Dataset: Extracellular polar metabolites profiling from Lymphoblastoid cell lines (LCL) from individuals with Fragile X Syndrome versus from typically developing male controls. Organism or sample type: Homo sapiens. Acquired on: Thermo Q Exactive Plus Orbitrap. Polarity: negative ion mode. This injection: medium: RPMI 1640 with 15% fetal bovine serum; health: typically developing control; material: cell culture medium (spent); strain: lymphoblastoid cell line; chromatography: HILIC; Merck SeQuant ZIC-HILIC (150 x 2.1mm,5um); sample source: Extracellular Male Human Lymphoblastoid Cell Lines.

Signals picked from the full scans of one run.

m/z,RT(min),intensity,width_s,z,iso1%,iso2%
143.915,3.02,5.2e4,16,-,-,-
221.068,3.02,5.1e4,10,-,-,-
80.010,3.02,4.8e4,9,-,-,-
132.048,3.04,2.8e5,19,-,-,-
263.029,3.04,5.2e4,22,-,-,-
180.015,3.07,1.6e5,19,-,-,-
152.082,3.07,5.4e4,6,-,-,-
179.053,3.09,4.2e5,28,-,-,-
209.045,3.11,6.9e4,29,-,-,-
134.060,3.14,3.0e5,29,1,15,-
277.976,3.14,1.2e5,21,-,-,-
94.040,3.16,1.2e5,46,-,-,-
241.120,3.16,9.1e4,46,-,-,-
121.003,3.16,7.4e4,12,-,-,-
164.065,3.16,7.1e4,38,-,-,-
192.077,3.16,7.1e4,6,-,-,-
92.013,3.16,6.9e4,12,-,-,-
119.048,3.16,6.3e4,14,-,-,-
151.070,3.16,6.3e4,38,-,-,-
136.998,3.16,6.3e4,12,-,-,-
83.032,3.16,5.7e4,23,-,-,-
124.014,3.16,5.6e4,9,-,-,-
139.014,3.16,5.3e4,7,-,-,-
174.030,3.16,5.1e4,12,-,-,-
91.012,3.16,5.0e4,6,-,-,-
188.035,3.19,1.7e5,20,-,-,-
156.066,3.19,7.0e4,33,-,-,-
135.011,3.21,1.2e5,17,-,-,-
438.027,3.21,1.1e5,18,1,25,-
144.045,3.21,9.4e4,14,-,-,-
452.974,3.21,7.6e4,10,-,-,-
135.944,3.21,6.6e4,58,-,-,-
376.034,3.22,5.6e4,19,-,-,-
121.028,3.24,4.4e5,28,-,-,-
352.041,3.24,3.7e5,19,-,-,-
729.088,3.24,2.8e5,10,1,44,13
452.096,3.24,9.4e4,18,-,-,-
125.071,3.24,8.5e4,22,-,-,-
216.853,3.24,7.0e4,9,-,-,-
109.003,3.24,6.0e4,10,-,-,-
190.081,3.24,5.8e4,10,-,-,-
519.124,3.24,5.0e4,14,-,-,-
206.068,3.24,5.0e4,6,-,-,-
257.079,3.24,5.3e4,28,-,-,-
375.031,3.26,2.7e5,17,-,-,-
121.059,3.26,9.3e4,65,-,-,-
181.051,3.26,9.0e4,26,-,-,-
219.088,3.26,8.2e4,10,-,-,-
131.060,3.26,7.5e4,16,-,-,-
215.068,3.26,7.4e4,25,-,-,-
415.023,3.26,6.8e4,20,-,-,-
155.045,3.26,5.9e4,10,-,-,-
149.071,3.26,5.8e4,52,-,-,-
127.075,3.26,5.2e4,12,-,-,-
216.052,3.26,5.0e4,9,-,-,-
188.082,3.26,5.0e4,20,-,-,-
367.028,3.26,5.8e4,16,1,22,-
242.013,3.28,1.1e5,10,-,-,-
180.077,3.28,9.7e4,35,-,-,-
141.066,3.28,8.4e4,10,-,-,-
141.029,3.28,7.0e4,41,-,-,-
192.088,3.28,6.2e4,19,-,-,-
129.045,3.28,5.2e4,12,-,-,-
208.062,3.28,5.2e4,6,-,-,-
124.058,3.28,5.2e4,16,-,-,-
245.093,3.28,4.7e4,20,-,-,-
398.034,3.31,1.4e5,19,-,-,-
174.022,3.33,1.3e5,17,-,-,-
175.025,3.33,6.2e4,15,-,-,-
357.061,3.33,4.8e4,13,-,-,-
115.014,3.36,1.6e5,26,-,-,-
79.029,3.36,1.3e5,26,-,-,-
207.088,3.36,9.2e4,16,-,-,-
93.027,3.36,8.4e4,10,-,-,-
148.070,3.36,6.3e4,16,-,-,-
82.953,3.36,5.7e4,17,-,-,-
175.098,3.36,5.1e4,17,-,-,-
155.107,3.36,5.1e4,9,-,-,-
76.003,3.38,2.5e5,36,-,-,-
119.035,3.38,1.1e5,26,-,-,-
106.043,3.38,1.1e5,26,-,-,-
84.019,3.38,1.0e5,36,-,-,-
189.067,3.38,9.6e4,46,-,-,-
93.044,3.38,8.7e4,51,-,-,-
190.061,3.38,8.4e4,25,-,-,-
167.057,3.38,7.9e4,130,-,-,-
122.054,3.38,7.8e4,36,-,-,-
137.054,3.38,6.8e4,12,-,-,-
112.050,3.38,6.0e4,14,-,-,-
197.057,3.38,5.9e4,26,-,-,-
215.104,3.38,5.8e4,35,-,-,-
176.065,3.38,5.7e4,9,-,-,-
80.010,3.38,5.7e4,54,-,-,-
180.041,3.38,5.6e4,10,-,-,-
120.032,3.38,5.5e4,9,-,-,-
186.066,3.38,5.3e4,32,-,-,-
206.068,3.38,5.2e4,12,-,-,-
141.020,3.38,5.2e4,15,-,-,-
127.014,3.38,5.2e4,7,-,-,-
84.044,3.38,4.8e4,6,-,-,-
117.020,3.40,2.7e5,35,-,-,-
92.032,3.40,1.3e5,84,-,-,-
220.083,3.40,9.9e4,10,-,-,-
123.030,3.40,9.7e4,25,-,-,-
189.089,3.40,9.0e4,33,-,-,-
154.061,3.40,8.8e4,35,-,-,-
174.041,3.40,8.1e4,22,-,-,-
136.998,3.40,7.7e4,35,-,-,-
152.082,3.40,7.6e4,32,-,-,-
123.066,3.40,7.6e4,51,-,-,-
201.041,3.40,6.8e4,25,-,-,-
139.061,3.40,6.6e4,12,-,-,-
119.048,3.40,6.2e4,12,-,-,-
174.030,3.40,6.1e4,9,-,-,-
139.014,3.40,6.0e4,65,-,-,-
215.057,3.40,5.7e4,28,-,-,-
168.077,3.40,5.7e4,13,-,-,-
143.915,3.40,5.5e4,10,-,-,-
198.041,3.40,5.5e4,9,-,-,-
186.041,3.40,5.1e4,33,-,-,-
254.116,3.40,5.0e4,6,-,-,-
117.054,3.43,3.6e5,30,-,-,-
170.071,3.43,5.9e4,20,-,-,-
228.931,3.43,5.3e4,56,-,-,-
146.965,3.45,3.5e5,45,-,-,-
101.023,3.45,6.4e4,130,-,-,-
328.152,3.48,1.2e5,39,1,16,-
100.998,3.48,9.9e4,25,-,-,-
126.018,3.48,7.9e4,62,-,-,-
116.034,3.48,7.8e4,58,-,-,-
108.044,3.48,7.5e4,12,-,-,-
126.030,3.48,7.5e4,12,-,-,-
199.081,3.48,6.8e4,26,-,-,-
214.109,3.48,6.7e4,67,-,-,-
219.175,3.48,6.1e4,56,-,-,-
112.998,3.48,6.1e4,9,-,-,-
107.060,3.48,5.9e4,20,-,-,-
96.044,3.48,5.7e4,48,-,-,-
250.085,3.48,5.3e4,20,-,-,-
158.126,3.48,5.0e4,35,-,-,-
226.092,3.48,4.9e4,4,-,-,-
76.987,3.48,4.8e4,26,-,-,-
184.069,3.50,7.3e4,10,-,-,-
155.045,3.50,5.8e4,7,-,-,-
84.044,3.50,5.5e4,7,-,-,-
144.065,3.53,1.4e5,23,-,-,-
139.075,3.53,7.2e4,13,-,-,-
167.978,3.55,1.6e5,13,-,-,-
267.091,3.60,1.4e5,35,-,-,-
162.959,3.60,8.0e4,58,-,-,-
92.928,3.60,5.9e4,19,-,-,-
143.915,3.60,5.8e4,15,-,-,-
134.912,3.60,5.5e4,15,-,-,-
379.143,3.60,4.9e4,39,-,-,-
134.054,3.62,6.8e4,36,-,-,-
195.067,3.62,5.9e4,26,-,-,-
176.093,3.62,5.7e4,9,-,-,-
102.055,3.62,4.7e4,16,-,-,-
99.924,3.65,7.5e4,116,-,-,-
122.054,3.65,6.1e4,26,-,-,-
199.081,3.65,5.9e4,22,-,-,-
151.070,3.65,5.1e4,13,-,-,-
93.027,3.67,5.1e4,20,-,-,-
227.997,3.72,1.2e5,13,1,7,-
255.992,3.72,7.9e4,9,-,-,-
193.061,3.72,6.4e4,19,-,-,-
162.892,3.72,5.1e4,20,-,-,-
194.045,3.74,3.3e5,13,-,-,-
133.991,3.74,6.0e4,14,-,-,-
87.044,3.77,2.5e5,43,-,-,-
107.037,3.77,1.4e5,6,-,-,-
152.001,3.79,3.0e5,14,-,-,-
95.060,3.79,1.2e5,70,-,-,-
178.046,3.79,8.8e4,22,-,-,-
141.020,3.79,6.2e4,10,-,-,-
204.033,3.79,6.2e4,16,-,-,-
189.089,3.79,6.1e4,14,-,-,-
149.071,3.79,5.9e4,30,-,-,-
170.072,3.79,5.8e4,12,-,-,-
236.980,3.79,5.6e4,12,-,-,-
119.048,3.79,5.4e4,20,-,-,-
215.105,3.79,5.3e4,12,-,-,-
207.088,3.79,5.3e4,12,-,-,-
271.131,3.79,5.2e4,4,-,-,-
171.030,3.79,4.9e4,12,-,-,-
199.098,3.79,4.7e4,12,-,-,-
107.060,3.79,4.7e4,25,-,-,-
110.999,3.81,5.7e4,39,-,-,-
138.055,3.84,1.2e5,23,-,-,-
212.002,3.84,1.2e5,13,-,-,-
115.919,3.84,5.4e4,59,-,-,-
72.008,3.84,4.8e4,19,-,-,-
166.050,3.86,1.7e5,19,-,-,-
267.992,3.86,1.4e5,13,1,7,-
344.130,3.86,6.0e4,12,-,-,-
136.998,3.86,5.4e4,6,-,-,-
345.126,3.87,2.1e5,12,1,19,-
227.067,3.91,1.1e5,16,-,-,-
213.051,3.91,1.1e5,22,-,-,-
178.025,3.91,6.1e4,25,-,-,-
